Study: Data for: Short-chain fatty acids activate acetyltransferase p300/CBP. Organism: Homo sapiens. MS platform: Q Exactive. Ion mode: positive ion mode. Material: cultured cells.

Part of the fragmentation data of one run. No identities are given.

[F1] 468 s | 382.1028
mz,intensity
185.052,5
262.091,15
263.098,8
278.110,42
279.094,8
279.113,6
294.081,10
304.125,7
336.097,273
337.101,56
338.094,7
348.115,6
382.103,999

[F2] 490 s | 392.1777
mz,intensity
64.978,5
98.044,7
149.024,25
278.110,19
346.172,267
347.176,60
348.179,5
392.178,999

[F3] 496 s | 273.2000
mz,intensity
84.082,999
85.085,61
104.993,16
107.968,13
129.103,12
154.123,254
155.127,25
158.136,243

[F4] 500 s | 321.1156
mz,intensity
62.983,184
202.217,34
219.058,19
229.009,30
233.040,88
279.094,999
280.097,196
304.089,30

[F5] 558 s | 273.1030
mz,intensity
245.107,5
273.103,999
